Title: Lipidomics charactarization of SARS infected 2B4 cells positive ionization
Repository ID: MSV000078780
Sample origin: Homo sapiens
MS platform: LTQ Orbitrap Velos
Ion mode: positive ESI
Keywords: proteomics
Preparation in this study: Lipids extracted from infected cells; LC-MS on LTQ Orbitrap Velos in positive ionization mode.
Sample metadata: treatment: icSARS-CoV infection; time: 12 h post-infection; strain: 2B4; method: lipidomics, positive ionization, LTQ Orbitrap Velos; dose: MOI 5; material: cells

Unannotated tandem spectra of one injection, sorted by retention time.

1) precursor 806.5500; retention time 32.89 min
607.5890 999
184.0242 901
606.5659 230
788.5727 197
185.0112 175
605.6053 145
621.5883 135
186.0699 52
665.5612 33
789.6075 31
652.6014 31
480.4083 26
650.5462 24
747.4604 24
620.7442 22
661.5311 22
537.3947 18
719.4633 17
521.5443 16
619.5215 15
535.5240 15
608.4949 15
623.4715 14
496.3990 14
647.5569 11
603.6666 10

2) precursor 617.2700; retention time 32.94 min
600.2669 999
599.6058 339
341.2925 260
240.1659 160
241.2068 151
342.1604 140
239.1642 106
598.6369 88
561.3979 81
279.2446 52
573.4562 50
557.4151 45
343.0551 44
343.9869 39
327.2967 34
242.2006 31
571.5587 29
581.3531 24
277.2849 22
456.3802 20
543.7690 20
265.2927 19
339.1964 18
340.1972 17
259.1759 17
470.4316 17
151.1043 17
291.2993 16
267.2100 15
570.5300 15
608.1443 14
498.4254 14
582.4066 13
389.3622 13
243.2875 12
533.6110 12

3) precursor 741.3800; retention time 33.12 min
724.3621 999
600.5459 312
723.7380 209
682.5231 78
184.0830 69
678.2653 67
378.2104 39
377.2401 36
365.3442 33
706.3999 26
722.7554 25
599.5867 24
605.5305 18
643.5820 17
617.5508 17
421.3247 16
366.3512 15
265.2072 15
604.5377 14
303.2819 14
185.0504 13
403.2215 13
681.5983 12
364.3215 12
685.4456 11
475.2133 11
367.4052 10

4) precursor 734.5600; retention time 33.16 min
183.9873 999
716.5539 941
496.3243 136
549.4899 90
184.9693 43
593.5028 32
482.2456 31
717.5917 28
339.7053 23
673.5260 21
480.3461 20
186.0388 20
678.4543 16
377.3120 16
675.4667 14
478.3839 14
580.4647 12

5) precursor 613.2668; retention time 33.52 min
596.1680 999
239.1755 450
339.9743 175
594.5073 23
557.4277 19
327.3424 10

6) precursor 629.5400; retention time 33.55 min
341.2653 999
342.2868 426
343.2790 270
345.2421 265
271.1836 90
611.4866 60
289.1842 53
267.1973 49
573.4144 47
555.5394 40
612.4040 33
163.0583 31
175.0897 29
203.1755 27
201.0814 26
327.2588 25
189.1045 25
270.2483 25
173.0184 24
269.2096 23
395.2928 23
145.1073 21
215.1473 20
159.0760 19
161.0428 18
583.4669 17
261.1583 17
205.1649 16
537.4708 16
131.0311 15
149.0426 15
339.3137 14
346.2286 14
187.0960 13
361.2269 13
309.2836 12

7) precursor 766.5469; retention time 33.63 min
184.0133 999
625.5460 577
679.4753 450
748.5079 206
403.2311 142
749.5240 125
364.2350 60
706.5399 45
375.2484 41
377.2956 38
707.6161 38
668.5962 37
581.6898 36
583.4528 34
624.4859 31
406.3220 27
185.0917 26
392.4005 17
623.5458 16
680.3145 14
643.3828 13
482.3587 13
526.3713 12
390.1607 12
730.5530 12
607.5723 11
283.2729 10
580.5790 10
186.0539 10

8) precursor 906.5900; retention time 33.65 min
888.7725 999
646.5821 966
848.7096 390
645.5048 252
847.7449 248
889.8038 243
878.2184 193
627.6163 185
283.1930 176
870.7001 176
833.5490 167
607.6651 167
628.6238 164
762.6243 157
808.6960 156
819.5632 151
721.7230 149
421.4299 148
707.4922 130
488.4317 125
769.5411 124
591.5702 121
678.4357 121
746.6619 116
871.5996 113
710.5186 112
826.9057 107
898.3118 103
720.8459 100
341.1081 98
648.6199 98
679.5216 95
425.2814 95
624.6596 93
622.5776 93
860.7949 93

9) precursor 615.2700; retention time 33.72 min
598.2933 999
597.5755 334
239.1760 248
341.2360 161
559.3474 95
607.0351 88
342.0206 82
558.4324 79
240.1586 70
241.1755 70
327.2746 60
596.3545 56
328.3475 55
555.2490 49
580.5674 43
340.1444 33
525.3764 27
517.3980 27
269.2441 25
531.4540 25
277.1814 22
475.3160 21
569.5428 21
579.5322 20
606.0807 19
541.4099 19
264.3048 18
257.2343 17
557.3484 16
270.3177 16
204.1269 16
556.2851 16
599.0807 15
329.3605 15
221.1864 14
571.4315 14

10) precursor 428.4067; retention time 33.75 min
270.2361 999
185.0932 581
410.3738 80
244.1997 32
340.9835 32
271.2478 32
269.1582 28
318.8899 22
185.9535 21
299.1086 21
355.2308 20
288.2292 18
298.2621 18
411.3419 17
373.1244 14
316.2106 13
246.1625 12
309.2822 10

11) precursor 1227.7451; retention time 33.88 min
1209.8007 999
1006.7470 653
1024.7731 640
862.8082 235
930.5651 200
844.7144 195
520.5208 173
1008.6910 151
986.5494 143
900.7288 133
968.6359 131
1210.8693 119
1042.6517 116
753.6656 101
1080.7025 95
1064.6641 95
990.5554 93
1065.8383 90
675.4321 89
1164.9702 85
1134.3704 81
985.5028 81
538.5403 80
750.5219 72
749.4829 71
1098.7247 71
638.5057 70
732.6165 65
752.6995 64
788.5255 62
874.6724 58
693.3705 56
741.7255 56
929.8578 56
898.7097 54
1192.8300 53

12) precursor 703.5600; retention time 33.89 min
184.0089 999
185.0191 257
685.6158 199
186.0086 86
365.3141 30
366.2385 16
632.4966 12
338.4046 12
686.7235 11
694.6259 11

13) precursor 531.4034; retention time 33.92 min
345.1659 999
513.3556 660
273.1122 450
291.1148 316
475.2617 88
111.0491 78
167.0782 46
531.4056 42
185.1253 35
390.2591 33
125.0469 23
363.2095 21
514.4500 18
474.3293 16
122.9874 16
169.1105 14
255.1675 13
97.0651 13
419.2395 13
241.1748 11

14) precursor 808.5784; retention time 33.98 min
790.6116 999
184.0237 796
482.3710 308
650.4536 303
649.4760 145
621.4493 94
666.4626 75
623.5013 71
537.4543 69
667.5347 67
791.6985 54
678.5520 45
185.0224 44
654.5731 38
749.6046 36
648.5276 30
762.5687 29
609.6771 24
651.3924 16
628.6356 15
606.5721 14
522.3644 14
607.5502 13
772.6719 12
478.3920 12
721.4889 12
392.4113 11
222.0431 11
550.4305 11
625.6492 11
535.5456 11

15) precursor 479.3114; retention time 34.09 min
423.2173 999
367.2033 291
297.1377 58
423.8469 47
405.2642 10

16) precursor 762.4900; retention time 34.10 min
621.4697 999
577.5326 159
183.9962 112
622.0883 50
744.6053 24

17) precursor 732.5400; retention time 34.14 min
184.0319 999
185.0339 250
186.0230 105
591.5016 10

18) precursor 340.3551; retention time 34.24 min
322.2875 999
304.2750 477
323.2730 305
265.2277 290
284.1655 147
247.2113 142
266.2230 124
305.2707 115
283.2575 102
248.1885 90
135.1054 78
121.0242 64
177.1755 62
149.1452 60
97.0955 59
109.1409 58
163.1942 56
111.0906 52
321.2944 51
269.2954 46
241.2068 43
227.2242 41
255.3224 39
123.1192 38
83.0715 37
102.0403 37

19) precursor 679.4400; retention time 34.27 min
623.3854 999
661.4410 715
184.0117 607
595.4120 172
567.3091 144
184.9917 134
605.3795 67
607.3884 43
185.9776 42
624.0560 35
662.5211 20
340.1546 13
551.4307 13
577.4405 12

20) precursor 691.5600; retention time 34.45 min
184.0113 999
184.9998 343
673.5430 238
185.9923 155
635.5013 21
550.5469 18
674.5807 14

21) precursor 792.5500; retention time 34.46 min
607.5771 999
184.0155 348
606.5821 178
605.5892 130
651.5493 55
774.6465 50
608.2535 34
593.5945 17
401.2265 11

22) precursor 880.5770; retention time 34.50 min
184.0159 999
556.5639 991
821.5883 243
862.6987 191
718.6606 122
793.6214 101
621.5981 97
538.4897 90
681.6323 80
695.7274 62
820.6883 58
579.5728 38
863.6898 37
806.4543 35
184.8818 35
550.4030 35
283.0334 32
605.7019 31
570.3558 30
822.6024 29
697.5802 27
794.6241 27
620.6382 24
607.5697 24
552.3781 21
850.5632 21
568.5195 19
845.6298 19
287.0506 18
803.4578 16
578.6268 15
742.6791 15
795.6810 15
467.4457 14
735.6883 13
843.9368 13

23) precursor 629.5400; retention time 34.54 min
341.2686 999
342.2684 435
629.5450 284
343.2617 255
345.2416 235
271.1811 80
289.1898 64
267.2101 54
611.4898 54
573.3983 44
327.3018 32
555.4932 30
203.1078 30
201.0813 25
205.0980 25
270.1822 24
269.1754 23
163.0573 22
173.1419 21
189.0896 20
612.4705 19
187.0864 18
145.0598 17
161.0300 17
261.1251 15
339.2315 15
177.0896 14
344.2955 14
215.1361 14
395.2677 14
159.0369 14
175.0880 14
243.1719 13
285.1697 12
309.2791 12
305.2039 12

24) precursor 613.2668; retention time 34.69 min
596.1755 999
239.2032 421
339.9892 155
557.3707 126
327.2621 92
594.7964 38
596.9231 26
488.4803 24
269.2092 18
556.4308 13
489.5733 11
221.2454 11

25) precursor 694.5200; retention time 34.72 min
184.0722 999
185.0758 268
186.0765 128
124.9993 13

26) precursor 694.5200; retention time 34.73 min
183.9960 999
184.9994 323
186.0266 147
336.1701 90
638.3575 88
337.2753 79
676.5021 48
570.4498 44
359.2862 33
553.5468 16
309.2293 13

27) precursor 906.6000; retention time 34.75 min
646.5573 999
888.6280 955
906.5914 880
889.5634 410
847.5655 315
645.5379 299
765.5612 244
819.4830 243
832.1396 194
870.8087 182
607.6945 181
723.4932 177
621.5170 139
606.7032 122
605.5339 121
728.5068 113
631.7081 104
372.7114 102
850.6650 101
582.5692 99
769.6738 96
821.7743 94
818.6331 93
184.0736 88
760.5494 87
665.6218 86
283.8865 84
664.4468 84
844.3243 83
650.3779 82
877.6457 77
669.5435 76
871.5034 72
518.3096 70
546.2849 66
520.2598 64

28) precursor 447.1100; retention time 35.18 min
361.0235 999
343.0137 494
409.3045 490
410.3077 461
149.0439 412
360.0275 168
326.9822 165
359.0263 147
151.0404 146
167.0543 115
91.0569 98
225.0419 97
341.0143 92
344.9927 90
342.0164 89
227.0380 82
150.0429 59
411.3112 55
169.0503 35
324.9853 31
226.0431 27
165.0909 27
365.2023 26
93.0540 24
364.2057 24
325.9876 24
306.0990 20
223.0609 19
228.9381 19
254.2201 17
312.9634 17
441.7066 16
167.1468 16
241.8996 15
401.7894 15

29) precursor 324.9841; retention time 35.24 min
307.2387 999
269.1168 848
283.2690 453
306.2912 264
255.2421 214
281.1833 199
233.1918 187
213.0625 171
251.2907 149
170.0674 146
309.7684 131
241.2708 123
279.2238 98
293.1180 90
288.0576 89
297.1766 85
139.1649 73
270.0499 67
148.1654 63
290.2950 63
135.1358 61
121.1045 51
137.9001 49
215.2083 48
268.0753 48
243.0213 47
265.2783 45
97.0817 45
267.1081 43
212.1987 42
260.2346 42
211.2445 38
189.1620 38
191.1490 37
282.1746 33
177.1080 33

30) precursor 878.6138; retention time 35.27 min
860.6041 999
819.4916 316
536.5045 289
579.5441 71
605.5548 64
695.5888 62
577.5136 59
554.4783 50
861.6545 40
698.6703 32
578.5354 23
183.9526 23
820.5723 22
518.5558 20
693.7091 18
679.6426 13
551.4977 12
791.4304 11
842.7039 11

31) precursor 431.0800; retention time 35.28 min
342.9720 999
341.9883 190
340.9890 173
360.9855 47
320.8834 11
360.0685 11
413.3277 10

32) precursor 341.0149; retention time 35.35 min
324.9564 999
325.9478 210
285.2456 167
323.3317 144
267.2002 92
266.2072 70
109.0817 48
95.0842 44
305.3304 43
284.1593 37
249.2597 32
248.2662 32
322.2502 30
123.1054 29
137.1329 28
327.0152 16
151.1299 12
125.1331 12
177.1224 12
281.0896 11
135.0688 11
242.8226 11

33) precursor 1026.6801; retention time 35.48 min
1008.7184 999
521.6304 208
520.5903 115
864.7377 106
522.5780 104
846.7540 83
540.5843 81
841.5778 71
538.6141 58
1009.8370 54
683.6832 45
994.1151 42
539.6600 40
702.4413 36
863.8285 34
701.5950 34
862.7651 30
934.6748 30
684.6975 28
728.4354 26
1018.8647 25
900.5942 24
885.5479 23
894.3876 23
808.5320 22
1015.8759 20
700.6591 20
704.7545 16
450.3248 16
854.5687 14
355.3685 14
620.3484 14
925.7178 13
773.6987 13
436.4188 13
891.1658 12

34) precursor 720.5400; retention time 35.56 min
184.0363 999
185.0161 295
362.2485 260
186.0270 102
702.5308 95
336.2230 90
359.2616 66
385.2449 39
579.6248 33
360.2402 30
596.5136 20
664.5323 11

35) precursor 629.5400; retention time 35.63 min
341.2624 999
342.2567 453
345.2441 246
343.2550 234
271.2150 90
289.2201 60
612.3425 54
611.4094 46
573.4032 44
267.2054 40
203.1080 32
270.1624 29
327.2331 28
555.5161 28
163.1238 24
189.0863 23
173.0718 22
269.1790 21
201.1555 21
205.1254 21
215.0889 20
175.0627 20
339.3256 18
346.2695 17
159.0642 17
187.1251 17
395.2863 16
145.0161 16
285.2242 15
147.0522 14
161.1253 14
177.1654 14
344.1549 13
253.2449 13
377.2834 12
243.1915 12

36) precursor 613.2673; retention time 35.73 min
596.1419 999
557.3730 444
239.1809 398
339.9773 145
327.2615 111
501.2796 52
594.6363 40
596.7490 36
556.4612 26
269.2451 18
221.1203 16
358.0721 15
357.1041 14
542.5368 12

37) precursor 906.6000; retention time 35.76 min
646.5155 999
888.6297 988
847.6339 346
889.8141 274
624.6150 179
765.6429 160
863.3347 148
721.5179 128
605.6682 124
649.4187 117
870.6816 116
760.4879 96
474.1880 94
645.4934 93
622.4565 90
269.9297 89
607.6693 89
848.5342 85
549.6053 85
625.3956 85
842.6742 81
745.5325 79
877.7579 76
723.6420 76
819.6832 75
832.5621 72
722.2030 71
381.1399 71
597.3294 70
521.1959 70
864.0999 70
707.6322 70
767.9240 68
815.5701 68
515.2409 65
734.6699 64

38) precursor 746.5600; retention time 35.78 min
183.9921 999
388.2155 361
184.9863 191
605.5162 117
359.1971 113
728.5103 105
386.2108 98
185.9954 78
622.4872 29
408.2704 21
729.4556 19
339.2819 17
364.2562 17
361.3021 17
362.2518 16
360.3109 13
387.1898 11
496.4324 10

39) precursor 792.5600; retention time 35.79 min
607.5436 999
183.9975 410
651.5366 228
606.5810 192
605.5572 123
774.5988 72
733.4675 34
185.0611 23
608.4684 23
464.3113 22
593.6114 18
775.6052 13
732.5378 13
401.2491 12
609.4487 12
792.5658 10

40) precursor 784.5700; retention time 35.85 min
184.0153 999
185.0030 246
643.5070 115
186.0148 104
766.5662 76
599.5242 76
697.4733 35
725.5945 28
767.3875 24
464.3741 22
630.6605 19
577.5354 18
686.6716 16
207.9536 16
749.4718 13
